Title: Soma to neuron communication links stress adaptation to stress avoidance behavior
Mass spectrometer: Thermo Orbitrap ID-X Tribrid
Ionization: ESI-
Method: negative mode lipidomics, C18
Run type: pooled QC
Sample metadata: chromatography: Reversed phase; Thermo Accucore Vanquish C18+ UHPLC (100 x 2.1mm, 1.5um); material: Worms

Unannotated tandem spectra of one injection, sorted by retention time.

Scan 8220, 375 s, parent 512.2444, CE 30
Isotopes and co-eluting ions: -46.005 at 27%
283.265 100
59.014 67
61.988 41
512.248 19
452.225 11

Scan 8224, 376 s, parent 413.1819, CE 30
59.014 100
87.009 35
325.269 35
195.052 34
101.103 33
93.875 31
81.954 31

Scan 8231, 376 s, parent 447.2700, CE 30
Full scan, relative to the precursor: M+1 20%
61.989 100
87.009 78
57.035 73
160.156 66

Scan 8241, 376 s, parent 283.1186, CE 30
283.264 100
283.347 1
283.183 1
283.199 1
283.330 1

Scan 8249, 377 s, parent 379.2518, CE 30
283.264 100
61.988 6
59.014 5
58.969 4

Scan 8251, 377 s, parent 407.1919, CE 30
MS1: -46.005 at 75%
61.988 100
145.050 79
210.253 71

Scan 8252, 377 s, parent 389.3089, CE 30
59.014 100
87.009 16
145.871 7
170.840 7

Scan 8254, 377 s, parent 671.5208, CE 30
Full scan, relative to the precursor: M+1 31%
283.264 100
365.267 43
589.520 33
284.268 9
283.301 7
100.933 4
275.161 4
87.009 4
300.957 4
244.041 3

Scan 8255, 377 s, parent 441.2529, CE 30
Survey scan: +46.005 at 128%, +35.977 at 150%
441.256 100
59.014 17
283.265 12
399.244 11
86.098 8
95.030 7
121.847 7
114.047 7

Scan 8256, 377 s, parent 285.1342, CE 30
284.268 100
285.271 37
284.351 1
284.186 1
285.205 1
284.332 1

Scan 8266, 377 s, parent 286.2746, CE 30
286.273 100
59.014 11
141.937 4
87.009 4
132.010 4

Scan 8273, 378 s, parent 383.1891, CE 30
383.187 100
116.929 43
283.267 24
170.172 16
255.982 15
307.673 14

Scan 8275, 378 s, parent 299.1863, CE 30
299.188 100
87.009 88
59.014 80
161.177 43
70.075 37
67.881 34

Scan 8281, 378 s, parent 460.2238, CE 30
283.266 100
428.156 99
460.227 81
429.155 59
59.014 50
284.269 44
61.988 43
66.001 21
370.064 21
337.723 19
398.796 19

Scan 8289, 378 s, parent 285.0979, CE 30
59.014 100

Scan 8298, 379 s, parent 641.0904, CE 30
283.264 100
94.997 66
173.027 41
101.474 31
107.527 25

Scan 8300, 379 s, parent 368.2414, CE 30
61.988 100
142.785 18
63.049 18
90.663 18
148.361 17
96.398 17
97.065 17
51.632 16

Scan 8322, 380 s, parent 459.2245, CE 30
283.264 100
59.014 65
459.231 54
427.161 28
273.254 23
157.162 22

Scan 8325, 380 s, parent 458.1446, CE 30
61.988 100
59.014 89
426.158 63
356.999 57
78.027 53
70.961 44
99.138 44
172.174 44
182.823 43

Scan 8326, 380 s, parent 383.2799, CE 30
383.278 100
59.014 92
64.260 80
117.379 68
91.098 57

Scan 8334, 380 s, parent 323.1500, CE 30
238.115 100
130.161 96
123.874 81
251.206 81
53.075 74

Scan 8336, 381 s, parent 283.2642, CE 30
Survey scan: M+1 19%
283.264 100
283.347 1

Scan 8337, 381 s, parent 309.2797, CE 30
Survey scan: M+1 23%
309.280 100
309.182 1

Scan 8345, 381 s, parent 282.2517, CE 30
282.253 100
75.055 6
170.265 6
234.086 6
62.706 5

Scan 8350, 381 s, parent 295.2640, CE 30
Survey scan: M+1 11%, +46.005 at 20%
295.265 100
270.851 11

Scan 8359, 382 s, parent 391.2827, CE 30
59.014 100
309.280 78
391.283 24
63.977 22
97.066 20

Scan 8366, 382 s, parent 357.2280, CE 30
59.014 100
87.009 74
135.858 31
308.668 30

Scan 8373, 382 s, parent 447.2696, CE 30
283.265 100
59.014 66
365.267 53
141.017 37
97.066 34
57.035 29

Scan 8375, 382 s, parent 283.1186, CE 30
283.264 100
283.346 1
283.330 1

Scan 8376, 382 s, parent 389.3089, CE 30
59.014 100
87.009 6
80.642 5
176.676 5

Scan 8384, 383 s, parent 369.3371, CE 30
369.341 100
323.332 16
99.009 13
87.008 9
342.800 7
219.922 7
105.991 6
336.690 6

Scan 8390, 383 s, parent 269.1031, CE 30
72.993 100
143.072 75

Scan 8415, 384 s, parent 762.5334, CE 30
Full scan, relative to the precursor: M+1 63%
762.534 100
760.617 4
322.276 4
376.173 3
398.769 3

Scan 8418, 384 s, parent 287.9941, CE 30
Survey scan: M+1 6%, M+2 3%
59.014 100
87.009 11
153.202 11
60.920 10

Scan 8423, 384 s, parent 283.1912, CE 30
283.264 100
283.346 1
283.330 1

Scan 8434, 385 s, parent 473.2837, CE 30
473.282 100
59.014 30
87.009 12
99.045 10
429.021 10
143.071 9
96.056 9
97.066 9
406.485 8
57.018 8

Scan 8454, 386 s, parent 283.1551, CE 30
283.264 100
283.199 1
283.346 1
283.329 1
283.184 1

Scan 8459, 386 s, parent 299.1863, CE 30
217.004 100
299.189 68
59.014 35
87.009 29
57.035 27

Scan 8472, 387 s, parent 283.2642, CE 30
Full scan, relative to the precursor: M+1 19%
283.264 100
283.198 1
283.347 1
283.187 1

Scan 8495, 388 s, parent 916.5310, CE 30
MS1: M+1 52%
141.017 100
277.219 9
735.246 9
560.139 8
152.879 7

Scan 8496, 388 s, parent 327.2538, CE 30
327.257 100
59.014 44
123.109 20
163.919 17
121.131 17

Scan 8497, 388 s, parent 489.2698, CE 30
59.014 100
87.009 85
124.989 59
53.985 49
422.156 47
391.957 47
56.056 42
178.870 40

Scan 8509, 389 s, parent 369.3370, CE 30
369.343 100
99.009 20
323.331 17
59.014 10
111.958 7
90.058 7
202.092 6
95.866 6

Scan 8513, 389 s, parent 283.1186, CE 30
283.264 100
282.251 1
283.347 1
283.199 1
283.330 1

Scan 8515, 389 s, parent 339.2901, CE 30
339.288 100
87.009 10
70.938 9

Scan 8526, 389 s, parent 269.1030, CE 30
74.948 100

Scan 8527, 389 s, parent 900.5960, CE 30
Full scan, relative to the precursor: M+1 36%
281.249 100
319.227 79
352.584 35
232.738 29

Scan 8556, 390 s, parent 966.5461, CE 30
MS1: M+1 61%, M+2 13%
141.017 100
301.218 10
787.105 2
354.362 2

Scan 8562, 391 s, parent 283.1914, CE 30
283.264 100
283.199 1
283.347 1
283.329 1

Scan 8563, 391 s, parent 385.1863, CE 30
59.014 100
385.182 62
113.060 56
81.086 53
251.915 44
76.979 43

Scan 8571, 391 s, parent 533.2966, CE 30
59.014 100
97.066 63
308.770 52
227.793 52
378.972 50
257.797 48

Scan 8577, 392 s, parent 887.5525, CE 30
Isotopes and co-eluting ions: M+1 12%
302.221 100
301.217 84
303.224 56
813.511 23
258.232 21
257.228 15
304.227 10
259.236 10
168.044 10
302.263 7
812.513 6
204.185 5
224.069 5
528.300 5
606.030 4
225.076 4
526.285 4
510.295 3
655.576 3
291.067 3

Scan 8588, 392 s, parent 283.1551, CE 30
283.264 100
283.197 1

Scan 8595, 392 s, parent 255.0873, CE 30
72.882 100

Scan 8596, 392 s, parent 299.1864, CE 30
299.190 100
59.014 65
87.009 53
113.060 45
75.055 35

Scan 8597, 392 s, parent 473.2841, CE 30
473.283 100
59.014 42
87.009 13
331.935 7

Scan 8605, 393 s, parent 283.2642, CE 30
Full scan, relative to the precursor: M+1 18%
283.264 100
283.198 1
283.346 1
283.330 1

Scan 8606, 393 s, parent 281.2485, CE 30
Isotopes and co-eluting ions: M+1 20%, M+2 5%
281.249 100
91.028 1

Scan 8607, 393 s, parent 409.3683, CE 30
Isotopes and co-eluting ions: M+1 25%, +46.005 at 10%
409.372 100
365.309 5
51.461 5
123.002 4

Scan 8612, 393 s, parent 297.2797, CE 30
297.281 100
87.008 7
